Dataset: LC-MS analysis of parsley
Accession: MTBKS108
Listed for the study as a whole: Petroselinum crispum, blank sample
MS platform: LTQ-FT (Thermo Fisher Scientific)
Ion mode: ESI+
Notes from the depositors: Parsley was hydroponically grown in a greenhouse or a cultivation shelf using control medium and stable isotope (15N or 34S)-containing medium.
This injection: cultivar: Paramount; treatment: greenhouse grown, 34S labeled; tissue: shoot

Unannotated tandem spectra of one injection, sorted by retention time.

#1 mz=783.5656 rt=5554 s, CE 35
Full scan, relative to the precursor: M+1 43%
{"mass": [765.4859, 723.1715, 712.1976, 710.8154, 667.3190, 653.3459, 619.3151, 609.2190, 605.7127, 533.5371], "y": [100, 37, 39, 41, 45, 33, 33, 36, 37, 40]}

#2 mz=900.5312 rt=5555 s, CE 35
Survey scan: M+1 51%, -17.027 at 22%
{"mass": [883.3776, 855.7758, 851.5573, 798.6185, 770.7724, 738.6080, 720.1196, 706.4697, 672.5231, 466.5582], "y": [57, 96, 63, 86, 100, 67, 70, 59, 92, 55]}

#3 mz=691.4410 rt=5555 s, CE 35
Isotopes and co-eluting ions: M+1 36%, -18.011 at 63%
{"mass": [673.3775, 655.5045, 630.6683, 547.6248, 529.4059, 493.4081, 492.3691, 491.4155, 413.1611, 337.2641], "y": [67, 17, 10, 9, 39, 100, 57, 34, 26, 11]}

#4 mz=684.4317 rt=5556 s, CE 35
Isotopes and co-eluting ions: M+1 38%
{"mass": [666.2546, 652.3846, 648.9839, 648.2043, 631.2816, 550.1641, 505.2314, 487.4357, 341.0342, 323.0430], "y": [10, 7, 37, 7, 9, 7, 11, 100, 7, 7]}

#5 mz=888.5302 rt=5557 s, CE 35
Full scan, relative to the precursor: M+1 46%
{"mass": [871.6037, 853.5529, 843.9702, 836.1242, 833.0828, 675.3799, 674.3893, 608.5594, 530.4719, 529.4730], "y": [21, 39, 35, 23, 23, 21, 39, 36, 100, 44]}

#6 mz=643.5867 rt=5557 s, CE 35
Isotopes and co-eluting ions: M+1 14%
{"mass": [625.2991, 593.8329, 551.3458, 527.4288, 509.3248, 455.2178, 453.4069, 425.1982, 381.3013, 291.1418], "y": [100, 16, 17, 18, 26, 14, 17, 16, 17, 29]}

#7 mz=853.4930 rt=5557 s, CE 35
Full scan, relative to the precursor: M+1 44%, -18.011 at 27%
{"mass": [735.5696, 734.0886, 656.3205, 641.1193, 599.4478, 591.5983, 551.5112, 479.3156, 419.5079, 335.1736], "y": [56, 66, 100, 58, 58, 83, 58, 60, 54, 71]}

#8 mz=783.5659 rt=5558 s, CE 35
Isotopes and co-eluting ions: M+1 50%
{"mass": [767.2684, 766.3540, 749.3050, 748.2470, 697.8200, 696.2148, 693.9263, 672.8351, 604.2382, 374.1984], "y": [100, 87, 45, 27, 19, 20, 21, 36, 24, 31]}

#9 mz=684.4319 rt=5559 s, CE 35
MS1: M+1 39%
{"mass": [667.3201, 666.3509, 649.4001, 648.6971, 631.3867, 606.8115, 505.3842, 504.7162, 487.4126, 433.3872], "y": [13, 22, 23, 19, 17, 7, 8, 11, 100, 9]}

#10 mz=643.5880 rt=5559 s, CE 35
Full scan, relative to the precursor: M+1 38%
{"mass": [625.7189, 597.2932, 583.4260, 509.2204, 473.2522, 471.2292, 455.2872, 390.9833, 273.1916, 208.0282], "y": [96, 55, 100, 55, 45, 57, 55, 76, 43, 47]}

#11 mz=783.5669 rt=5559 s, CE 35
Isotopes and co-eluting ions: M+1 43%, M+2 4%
{"mass": [767.6077, 766.6927, 748.8547, 670.4392, 655.6432, 608.3879, 522.3921, 461.3557, 375.0998, 351.3740], "y": [28, 100, 14, 13, 12, 17, 21, 12, 11, 13]}

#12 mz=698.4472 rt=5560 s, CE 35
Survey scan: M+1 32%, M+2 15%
{"mass": [689.1314, 681.3126, 680.2575, 663.1852, 645.4019, 600.4945, 519.4715, 501.4052, 487.2104, 483.4523], "y": [11, 9, 42, 11, 47, 11, 9, 100, 16, 11]}

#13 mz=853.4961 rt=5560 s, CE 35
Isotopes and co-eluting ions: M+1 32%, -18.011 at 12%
{"mass": [835.2201, 796.1945, 795.0034, 765.4141, 726.5087, 691.3200, 655.6429, 543.4436, 455.2468, 367.2455], "y": [73, 63, 31, 34, 25, 100, 67, 32, 30, 49]}

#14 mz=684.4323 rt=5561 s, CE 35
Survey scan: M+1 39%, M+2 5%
{"mass": [666.8624, 665.9006, 649.5204, 648.9168, 635.1173, 631.6710, 625.4962, 487.3871, 444.2662, 301.2153], "y": [66, 100, 31, 84, 26, 37, 21, 96, 35, 26]}

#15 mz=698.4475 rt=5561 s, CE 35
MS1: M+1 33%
{"mass": [679.8749, 663.1862, 645.2595, 566.2372, 550.3459, 501.4185, 487.3327, 483.0726, 307.1561, 262.1919], "y": [18, 14, 39, 8, 10, 100, 12, 9, 12, 8]}

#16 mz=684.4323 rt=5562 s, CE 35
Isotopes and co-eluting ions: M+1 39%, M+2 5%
{"mass": [667.3159, 649.9125, 639.2034, 622.2112, 488.3913, 487.3356, 453.4212, 430.3713, 393.0489, 262.9604], "y": [100, 52, 16, 23, 72, 21, 31, 23, 19, 17]}

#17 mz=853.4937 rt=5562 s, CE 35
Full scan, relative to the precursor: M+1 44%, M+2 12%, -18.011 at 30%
{"mass": [818.5724, 806.9858, 793.6246, 766.4522, 714.2937, 638.5701, 525.3353, 521.3696, 507.3829, 404.9926], "y": [46, 100, 38, 55, 41, 78, 45, 46, 51, 33]}

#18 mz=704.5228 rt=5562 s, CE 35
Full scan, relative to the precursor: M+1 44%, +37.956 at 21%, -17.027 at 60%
{"mass": [687.4184, 686.4210, 668.4579, 575.4374, 542.3856, 517.1494, 492.4168, 477.4114, 454.3347, 453.4167], "y": [19, 90, 28, 47, 20, 23, 100, 23, 24, 38]}

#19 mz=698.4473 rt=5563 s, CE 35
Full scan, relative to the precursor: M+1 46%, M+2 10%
{"mass": [681.3208, 680.4419, 679.5970, 663.1912, 645.3539, 624.3172, 600.6866, 501.4559, 483.5478, 255.1938], "y": [7, 21, 14, 23, 26, 8, 13, 100, 12, 6]}

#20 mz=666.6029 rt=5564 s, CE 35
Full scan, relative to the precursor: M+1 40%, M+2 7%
{"mass": [657.2441, 649.4462, 648.5146, 630.5375, 609.0745, 604.4371, 574.6173, 535.4316, 410.9820, 208.8591], "y": [68, 82, 88, 100, 68, 45, 69, 46, 39, 49]}

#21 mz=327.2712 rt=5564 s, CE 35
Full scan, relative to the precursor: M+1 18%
{"mass": [311.1906, 297.2236, 293.1571, 255.1568, 252.9789, 251.1883, 215.1947, 174.7976, 136.9386, 131.0509], "y": [100, 5, 4, 8, 21, 9, 4, 4, 5, 4]}

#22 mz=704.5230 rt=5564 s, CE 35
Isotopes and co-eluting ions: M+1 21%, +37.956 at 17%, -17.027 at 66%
{"mass": [687.4830, 686.0392, 658.0018, 575.4195, 507.4073, 492.4036, 491.2429, 454.3380, 345.2857, 277.2183], "y": [17, 44, 29, 61, 22, 100, 56, 41, 17, 16]}

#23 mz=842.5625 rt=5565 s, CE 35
{"mass": [824.4187, 809.9798, 806.5732, 796.3690, 768.3617, 678.6432, 677.5737, 631.3422, 571.1209, 551.2981], "y": [29, 40, 63, 42, 53, 100, 45, 35, 35, 37]}

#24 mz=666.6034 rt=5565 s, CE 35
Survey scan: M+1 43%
{"mass": [649.3480, 648.3994, 633.4223, 626.2184, 623.9286, 591.3455, 463.1655, 334.2892, 287.0434, 274.9463], "y": [39, 100, 30, 35, 23, 38, 22, 36, 38, 25]}

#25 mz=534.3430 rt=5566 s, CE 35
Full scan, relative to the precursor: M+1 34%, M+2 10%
{"mass": [516.5960, 515.8032, 477.7363, 475.4252, 452.2725, 447.4034, 436.5071, 406.3145, 328.2908, 296.3145], "y": [100, 58, 62, 35, 40, 33, 31, 27, 29, 30]}

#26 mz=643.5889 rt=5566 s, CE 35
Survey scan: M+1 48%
{"mass": [627.0673, 626.2383, 623.7303, 597.8635, 576.7344, 573.3270, 459.1510, 385.0214, 319.0620, 247.2639], "y": [100, 75, 30, 29, 17, 18, 34, 32, 18, 18]}

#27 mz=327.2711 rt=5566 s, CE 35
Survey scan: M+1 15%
{"mass": [311.1425, 301.3412, 297.2393, 293.2481, 283.2922, 255.1415, 252.9790, 249.0777, 174.8803, 131.1051], "y": [100, 9, 8, 5, 8, 8, 19, 4, 10, 4]}

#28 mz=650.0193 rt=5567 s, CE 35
{"mass": [632.2385, 631.4810, 630.8666, 613.5497, 603.5350, 593.2599, 589.3722, 557.1909, 547.4948, 392.2866], "y": [31, 100, 31, 28, 28, 25, 22, 30, 20, 32]}

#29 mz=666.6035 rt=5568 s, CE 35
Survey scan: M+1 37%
{"mass": [649.4230, 648.6195, 632.5084, 612.5822, 600.2261, 581.0599, 508.5136, 504.5815, 502.3267, 371.1069], "y": [49, 100, 41, 27, 33, 28, 39, 53, 26, 35]}

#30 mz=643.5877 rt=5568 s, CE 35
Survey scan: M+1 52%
{"mass": [627.7635, 627.0269, 626.2707, 609.2872, 607.9691, 590.6751, 584.8646, 469.5615, 459.3674, 220.9020], "y": [41, 72, 100, 24, 33, 23, 20, 19, 73, 19]}

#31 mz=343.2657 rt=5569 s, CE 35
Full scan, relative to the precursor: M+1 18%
{"mass": [325.2977, 315.3705, 307.2145, 301.1510, 297.2851, 255.1414, 122.9756, 109.0988], "y": [100, 4, 7, 7, 4, 4, 4, 3]}

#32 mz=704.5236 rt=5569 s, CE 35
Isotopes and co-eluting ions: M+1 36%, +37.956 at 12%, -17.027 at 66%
{"mass": [686.4476, 668.6948, 588.3140, 575.5570, 536.2091, 507.3851, 492.3973, 491.3997, 454.5564, 453.2870], "y": [36, 12, 17, 13, 13, 21, 100, 66, 14, 23]}

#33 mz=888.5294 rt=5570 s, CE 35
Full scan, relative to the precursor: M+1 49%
{"mass": [870.4146, 741.0129, 723.9857, 716.4611, 680.1248, 673.3187, 655.4617, 529.5416, 506.0948, 281.2729], "y": [18, 14, 14, 22, 13, 43, 16, 100, 19, 14]}

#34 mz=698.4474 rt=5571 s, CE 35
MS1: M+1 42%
{"mass": [683.0967, 681.3889, 664.3478, 646.3871, 645.3660, 639.5803, 587.5618, 502.4633, 497.0101, 455.1647], "y": [17, 43, 12, 43, 23, 14, 13, 100, 13, 12]}

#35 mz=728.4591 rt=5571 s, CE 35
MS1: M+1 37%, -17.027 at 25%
{"mass": [711.2780, 710.2855, 693.5449, 674.9503, 599.5750, 569.4247, 549.6182, 531.5172, 513.3630, 453.2238], "y": [24, 29, 42, 22, 19, 21, 19, 100, 45, 16]}

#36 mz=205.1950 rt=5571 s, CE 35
{"mass": [187.0561, 163.1309, 149.1153, 135.0018, 123.0564, 121.0818, 108.9989, 106.9888, 94.9022, 81.0137], "y": [5, 20, 100, 55, 18, 36, 43, 9, 33, 6]}

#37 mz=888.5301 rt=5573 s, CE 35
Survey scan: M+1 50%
{"mass": [869.9496, 861.4786, 844.8108, 828.0627, 810.5573, 673.3959, 637.4453, 529.5140, 441.4102, 437.3031], "y": [54, 24, 29, 26, 26, 70, 33, 55, 43, 100]}

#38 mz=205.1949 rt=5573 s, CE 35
{"mass": [177.0890, 163.1512, 149.1380, 135.0212, 122.9882, 121.0747, 109.0068, 107.0085, 94.9209, 81.0082], "y": [4, 24, 100, 54, 19, 41, 45, 12, 29, 7]}

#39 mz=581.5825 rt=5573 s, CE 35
{"mass": [564.3445, 563.2924, 545.3324, 535.2964, 521.0790, 437.4738, 415.2913, 351.1386, 323.3048, 301.3208], "y": [40, 100, 33, 29, 20, 29, 20, 17, 23, 24]}

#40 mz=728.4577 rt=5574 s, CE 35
{"mass": [710.4743, 699.8186, 635.2348, 599.5579, 531.3457, 513.3820, 485.3088, 468.3799, 438.8539, 428.9727], "y": [38, 18, 14, 23, 100, 39, 13, 14, 13, 30]}

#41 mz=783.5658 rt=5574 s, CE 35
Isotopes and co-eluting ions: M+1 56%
{"mass": [765.6215, 759.7554, 719.1484, 692.7507, 637.6811, 593.3272, 583.2100, 539.3795, 519.4967, 504.2166], "y": [60, 62, 61, 64, 57, 72, 74, 100, 63, 91]}

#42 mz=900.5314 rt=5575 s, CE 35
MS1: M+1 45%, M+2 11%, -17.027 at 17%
{"mass": [882.7772, 865.6951, 864.7259, 856.3770, 736.3440, 720.6121, 704.4120, 594.8552, 471.4418, 441.2607], "y": [81, 64, 70, 90, 97, 60, 64, 80, 100, 58]}

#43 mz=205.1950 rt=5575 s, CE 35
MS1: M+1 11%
{"mass": [177.1050, 163.0620, 149.0966, 134.9894, 123.1004, 121.0676, 109.0550, 107.0927, 94.9488, 80.9432], "y": [5, 20, 100, 55, 19, 35, 44, 11, 32, 7]}

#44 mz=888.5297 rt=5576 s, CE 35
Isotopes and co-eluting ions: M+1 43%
{"mass": [870.4335, 846.3351, 842.2641, 755.7162, 726.4604, 673.5052, 671.5958, 656.3546, 599.5463, 529.5360], "y": [63, 51, 41, 52, 50, 71, 34, 44, 34, 100]}

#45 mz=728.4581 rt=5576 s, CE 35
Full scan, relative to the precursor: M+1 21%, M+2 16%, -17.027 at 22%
{"mass": [711.0899, 709.9194, 692.8845, 675.3118, 654.2543, 565.2047, 531.5922, 530.9214, 513.3964, 480.8226], "y": [46, 67, 74, 77, 33, 33, 100, 58, 81, 40]}

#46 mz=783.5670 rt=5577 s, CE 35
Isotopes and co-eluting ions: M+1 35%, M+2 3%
{"mass": [765.4936, 748.1829, 739.6422, 733.9044, 723.3643, 693.2256, 613.3107, 593.4677, 507.4409, 425.4520], "y": [100, 15, 43, 17, 31, 18, 15, 28, 33, 15]}

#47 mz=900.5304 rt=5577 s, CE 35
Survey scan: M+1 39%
{"mass": [884.3862, 883.5363, 865.2319, 855.3238, 841.6887, 657.7154, 657.0367, 649.9108, 649.1600, 577.5528], "y": [46, 88, 100, 56, 55, 93, 69, 65, 40, 48]}

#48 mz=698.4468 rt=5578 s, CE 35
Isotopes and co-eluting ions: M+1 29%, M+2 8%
{"mass": [681.9343, 680.9875, 663.6395, 646.5176, 569.2576, 502.4469, 501.7313, 393.2776, 353.4296, 313.0710], "y": [33, 100, 32, 49, 34, 44, 70, 27, 26, 26]}

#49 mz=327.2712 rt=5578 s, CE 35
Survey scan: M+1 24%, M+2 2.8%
{"mass": [311.0460, 310.2380, 299.8931, 297.1720, 292.1452, 282.2798, 250.1431, 249.0314, 228.0649, 214.1740], "y": [3, 100, 3, 4, 5, 5, 7, 3, 5, 6]}

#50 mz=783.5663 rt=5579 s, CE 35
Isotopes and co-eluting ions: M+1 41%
{"mass": [767.4503, 765.3605, 752.3426, 747.7769, 671.4823, 643.4990, 516.9227, 491.7301, 441.2289, 421.9706], "y": [37, 100, 50, 51, 33, 35, 37, 42, 40, 41]}

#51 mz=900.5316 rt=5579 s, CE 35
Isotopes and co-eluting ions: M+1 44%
{"mass": [883.1920, 881.9827, 868.3054, 866.1417, 782.8821, 738.2712, 735.8306, 706.6271, 611.2431, 579.5776], "y": [100, 47, 54, 70, 43, 40, 63, 39, 38, 52]}

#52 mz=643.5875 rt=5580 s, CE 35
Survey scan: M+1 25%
{"mass": [625.3698, 607.3887, 599.3473, 583.5123, 531.2338, 505.2943, 472.3563, 419.3672, 417.3640, 409.6682], "y": [100, 27, 31, 39, 19, 22, 20, 23, 18, 20]}

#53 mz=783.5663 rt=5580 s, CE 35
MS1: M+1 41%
{"mass": [767.4150, 766.6354, 765.8334, 681.4315, 622.3748, 594.5193, 578.4830, 506.2591, 409.3610, 309.3434], "y": [83, 91, 65, 36, 100, 49, 47, 35, 60, 79]}

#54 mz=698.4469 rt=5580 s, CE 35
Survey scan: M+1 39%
{"mass": [681.7272, 681.0438, 652.3849, 646.3760, 630.9558, 565.8275, 502.5070, 501.4389, 339.2244, 284.3373], "y": [27, 61, 28, 32, 53, 37, 100, 43, 29, 27]}

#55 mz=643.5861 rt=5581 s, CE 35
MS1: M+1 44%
{"mass": [625.4821, 597.3375, 583.3170, 565.0422, 548.1718, 397.2159, 383.4631, 283.1197, 221.9755, 207.2518], "y": [72, 61, 87, 100, 54, 85, 66, 66, 87, 56]}

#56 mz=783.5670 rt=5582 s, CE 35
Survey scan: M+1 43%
{"mass": [767.4542, 766.1017, 738.0786, 730.2833, 692.1797, 637.3275, 622.7522, 536.3558, 476.2906, 378.8625], "y": [100, 55, 49, 90, 33, 44, 55, 52, 46, 34]}

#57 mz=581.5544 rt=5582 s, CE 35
{"mass": [564.2393, 563.3212, 535.1039, 523.3278, 503.6629, 474.4016, 465.2369, 437.4678, 407.2907, 319.3809], "y": [46, 100, 20, 22, 19, 20, 25, 22, 35, 37]}

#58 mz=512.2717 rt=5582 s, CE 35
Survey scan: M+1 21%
{"mass": [495.1186, 494.3335, 481.0551, 476.1373, 465.5037, 449.4950, 424.0630, 416.1991, 407.2882, 394.2085], "y": [36, 100, 20, 19, 19, 18, 34, 18, 24, 30]}

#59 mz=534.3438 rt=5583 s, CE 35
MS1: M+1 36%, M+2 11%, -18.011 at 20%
{"mass": [517.1829, 516.3072, 499.4578, 489.3657, 482.2460, 476.5346, 452.8905, 450.6934, 320.3541, 190.8889], "y": [49, 100, 59, 49, 45, 52, 37, 36, 36, 37]}

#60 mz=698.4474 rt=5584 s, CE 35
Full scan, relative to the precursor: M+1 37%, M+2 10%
{"mass": [681.1274, 680.1747, 663.2638, 662.2418, 645.4200, 564.3900, 550.4969, 519.5851, 501.4225, 483.5012], "y": [9, 18, 6, 7, 29, 10, 5, 9, 100, 8]}

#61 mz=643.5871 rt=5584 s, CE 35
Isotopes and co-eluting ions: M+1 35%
{"mass": [625.4352, 612.2092, 607.2307, 599.2039, 583.3517, 574.9863, 513.3788, 425.1736, 420.0384, 340.9800], "y": [100, 38, 53, 32, 30, 29, 40, 30, 35, 34]}

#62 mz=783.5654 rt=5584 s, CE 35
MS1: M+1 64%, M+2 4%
{"mass": [767.4882, 766.5526, 731.5926, 622.6052, 621.2683, 604.2350, 537.5172, 504.3315, 484.3591, 363.2657], "y": [100, 38, 25, 83, 31, 42, 28, 27, 27, 23]}

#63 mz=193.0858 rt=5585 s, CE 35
{"mass": [160.9554], "y": [100]}

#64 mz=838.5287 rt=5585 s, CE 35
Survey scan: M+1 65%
{"mass": [819.6542, 794.2018, 792.3159, 765.7131, 761.3727, 676.4885, 592.3842, 563.4167, 538.1543, 319.1371], "y": [100, 100, 74, 53, 46, 82, 96, 50, 38, 44]}

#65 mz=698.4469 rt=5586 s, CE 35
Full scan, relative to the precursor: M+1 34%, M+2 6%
{"mass": [681.0814, 680.3206, 663.1395, 654.5466, 651.9952, 645.3409, 582.3338, 519.1537, 501.2825, 500.1805], "y": [18, 18, 25, 5, 6, 51, 8, 6, 100, 6]}

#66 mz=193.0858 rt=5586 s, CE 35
{"mass": [160.9838], "y": [100]}

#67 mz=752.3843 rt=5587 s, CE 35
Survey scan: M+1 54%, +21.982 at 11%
{"mass": [590.2661, 572.3367], "y": [100, 18]}

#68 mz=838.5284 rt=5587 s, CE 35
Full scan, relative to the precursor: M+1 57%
{"mass": [820.7613, 820.0888, 760.5778, 737.1190, 734.2492, 648.2983, 501.9937, 383.2034, 379.3730, 316.3051], "y": [66, 100, 38, 34, 40, 47, 46, 50, 29, 48]}

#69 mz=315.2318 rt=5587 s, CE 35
{"mass": [297.2455, 283.1753, 265.1881, 255.2130, 175.1044, 173.0643, 171.1277, 151.0535, 133.1204, 119.1003], "y": [15, 41, 16, 8, 99, 100, 4, 40, 10, 5]}

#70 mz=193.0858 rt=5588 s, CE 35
{"mass": [160.9598], "y": [100]}

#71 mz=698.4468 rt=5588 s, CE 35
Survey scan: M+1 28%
{"mass": [680.2069, 663.3677, 662.5118, 645.2828, 638.7161, 568.3730, 501.5855, 500.9026, 483.5045, 473.0692], "y": [60, 37, 16, 49, 12, 23, 100, 42, 36, 15]}

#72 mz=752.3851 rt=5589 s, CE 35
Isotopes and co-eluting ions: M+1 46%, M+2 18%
{"mass": [590.2469, 572.3120], "y": [100, 24]}

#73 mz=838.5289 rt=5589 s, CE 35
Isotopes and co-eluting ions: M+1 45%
{"mass": [819.8369, 811.5897, 785.6149, 769.3547, 652.0554, 647.6638, 623.6053, 619.2654, 608.5978, 505.4296], "y": [53, 100, 71, 48, 42, 46, 45, 64, 42, 35]}

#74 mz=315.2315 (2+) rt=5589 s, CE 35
{"mass": [297.2891, 296.3192, 283.1665, 265.1649, 255.1864, 175.1458, 173.0891, 151.0082, 133.1205, 119.0412], "y": [13, 10, 42, 12, 6, 100, 89, 27, 9, 5]}

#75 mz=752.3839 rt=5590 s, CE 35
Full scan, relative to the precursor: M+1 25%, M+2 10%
{"mass": [590.4699, 589.8148, 572.4248], "y": [100, 19, 23]}

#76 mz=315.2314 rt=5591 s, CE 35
{"mass": [297.3214, 283.1631, 269.0426, 265.1839, 175.1476, 173.0846, 171.0582, 151.0822, 133.0042, 123.0174], "y": [17, 44, 4, 13, 100, 100, 9, 29, 9, 5]}

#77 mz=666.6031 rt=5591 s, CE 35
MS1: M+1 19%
{"mass": [648.6342, 647.9927, 634.5128, 631.5499, 559.7838, 548.6174, 534.8903, 518.5368, 462.2298, 262.1456], "y": [100, 35, 46, 75, 34, 38, 52, 32, 38, 32]}

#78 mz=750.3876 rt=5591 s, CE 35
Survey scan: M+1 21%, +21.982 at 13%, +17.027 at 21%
{"mass": [588.3314, 570.2911], "y": [100, 18]}

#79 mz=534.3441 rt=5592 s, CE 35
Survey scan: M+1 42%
{"mass": [517.4193, 516.2158, 490.1783, 488.2431, 453.2873, 380.1769, 312.1265, 297.2830, 294.3568, 241.1384], "y": [40, 100, 15, 16, 18, 27, 18, 19, 18, 18]}

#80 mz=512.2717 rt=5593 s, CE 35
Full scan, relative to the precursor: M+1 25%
{"mass": [495.2855, 494.5003, 486.0635, 480.5236, 463.0634, 454.7645, 443.0722, 437.1430, 327.2523, 259.0195], "y": [27, 100, 25, 23, 46, 29, 27, 22, 32, 26]}

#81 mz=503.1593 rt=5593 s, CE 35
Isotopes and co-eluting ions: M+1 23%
{"mass": [485.1678, 484.3868, 475.0967, 445.3016, 443.2690, 383.4386, 365.3175, 332.6518, 318.2327, 306.2609], "y": [100, 70, 22, 32, 30, 24, 27, 32, 26, 23]}

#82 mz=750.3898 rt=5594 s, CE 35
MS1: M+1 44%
{"mass": [588.2929, 570.4265], "y": [100, 27]}

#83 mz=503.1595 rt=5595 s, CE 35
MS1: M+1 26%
{"mass": [485.2450, 484.4722, 459.3964, 445.1931, 442.7607, 413.2378, 373.3026, 309.1591, 295.3271, 255.9920], "y": [100, 20, 46, 28, 16, 16, 15, 18, 15, 17]}

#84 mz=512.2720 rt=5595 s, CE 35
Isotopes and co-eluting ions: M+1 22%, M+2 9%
{"mass": [503.3475, 494.4516, 493.3930, 476.4349, 466.1089, 393.2330, 383.3366, 381.1542, 259.2013, 235.0940], "y": [32, 100, 79, 24, 57, 22, 30, 23, 28, 26]}

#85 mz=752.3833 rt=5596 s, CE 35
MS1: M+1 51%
{"mass": [735.4120, 591.4388, 590.5007, 573.4207, 572.3401], "y": [4, 100, 35, 18, 4]}

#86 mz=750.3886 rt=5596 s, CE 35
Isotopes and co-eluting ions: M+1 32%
{"mass": [588.3683, 570.3341], "y": [100, 20]}

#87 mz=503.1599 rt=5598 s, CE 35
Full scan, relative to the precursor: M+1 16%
{"mass": [493.7904, 488.4656, 485.5322, 484.9160, 469.5571, 466.8659, 441.4854, 415.2301, 373.1560, 335.9628], "y": [19, 28, 100, 48, 20, 22, 20, 44, 24, 20]}

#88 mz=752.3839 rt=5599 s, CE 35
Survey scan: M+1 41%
{"mass": [591.4296, 590.4453, 573.3862, 572.6204], "y": [100, 33, 19, 5]}

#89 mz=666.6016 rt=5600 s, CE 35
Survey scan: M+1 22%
{"mass": [649.1837, 648.3259, 635.2787, 631.2645, 621.7179, 620.4597, 617.8328, 607.9742, 604.5884, 311.3751], "y": [31, 100, 17, 19, 19, 32, 15, 23, 18, 30]}

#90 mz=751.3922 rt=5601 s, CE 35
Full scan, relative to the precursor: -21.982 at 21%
{"mass": [589.3233, 588.4404, 571.3195, 570.2946], "y": [100, 28, 28, 6]}

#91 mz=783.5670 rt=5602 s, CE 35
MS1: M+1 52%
{"mass": [745.1497, 635.5613, 620.6324, 583.5107, 521.3868, 503.5569, 465.1043, 454.3753, 329.1355, 317.7592], "y": [57, 50, 74, 51, 91, 100, 62, 58, 69, 97]}

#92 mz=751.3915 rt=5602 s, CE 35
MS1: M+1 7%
{"mass": [733.5363, 589.4074, 588.4996, 571.4286, 570.2563], "y": [8, 100, 37, 26, 6]}

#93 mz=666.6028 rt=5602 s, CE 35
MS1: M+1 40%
{"mass": [648.8616, 648.0567, 630.6896, 609.0562, 578.4368, 576.3854, 493.2625, 427.9631, 388.0685, 336.9588], "y": [100, 61, 70, 70, 39, 37, 80, 35, 41, 49]}

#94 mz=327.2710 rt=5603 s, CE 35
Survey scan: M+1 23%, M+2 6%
{"mass": [312.2602, 311.3419, 310.7120, 297.0970, 283.0596, 255.2220, 252.8267, 250.9362, 229.2462, 181.1939], "y": [7, 100, 18, 17, 7, 10, 17, 16, 7, 6]}

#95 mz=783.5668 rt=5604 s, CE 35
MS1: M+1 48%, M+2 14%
{"mass": [765.4073, 737.0941, 621.3375, 603.6032, 593.5105, 503.5042, 467.4370, 433.4115, 375.2458, 319.3773], "y": [100, 44, 55, 30, 51, 97, 31, 30, 73, 28]}

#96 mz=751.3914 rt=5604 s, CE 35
{"mass": [733.6423, 589.4150, 588.4036, 571.4644, 570.4129], "y": [4, 100, 46, 25, 6]}

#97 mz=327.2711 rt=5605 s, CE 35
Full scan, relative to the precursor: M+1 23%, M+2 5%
{"mass": [311.1519, 297.1938, 293.2855, 287.7399, 283.1774, 255.0061, 252.9770, 251.0458, 249.1855, 177.0734], "y": [100, 8, 4, 7, 6, 4, 11, 7, 7, 4]}

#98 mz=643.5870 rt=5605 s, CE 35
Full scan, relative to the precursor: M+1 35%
{"mass": [626.8672, 608.3481, 584.3241, 507.8281, 503.7338, 473.2646, 459.2851, 394.2388, 353.1831, 293.1044], "y": [100, 15, 38, 17, 18, 15, 76, 25, 15, 14]}

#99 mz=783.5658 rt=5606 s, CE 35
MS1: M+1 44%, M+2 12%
{"mass": [765.7819, 765.0148, 737.5994, 718.9286, 709.5143, 665.3073, 639.3302, 521.5133, 503.4358, 397.3484], "y": [100, 82, 58, 45, 93, 54, 44, 53, 66, 56]}

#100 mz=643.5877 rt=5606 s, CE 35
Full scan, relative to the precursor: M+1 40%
{"mass": [625.5469, 611.4498, 610.3840, 607.0463, 554.7716, 501.1677, 487.0993, 437.4122, 417.1829, 379.3775], "y": [100, 23, 23, 39, 23, 32, 24, 29, 41, 32]}
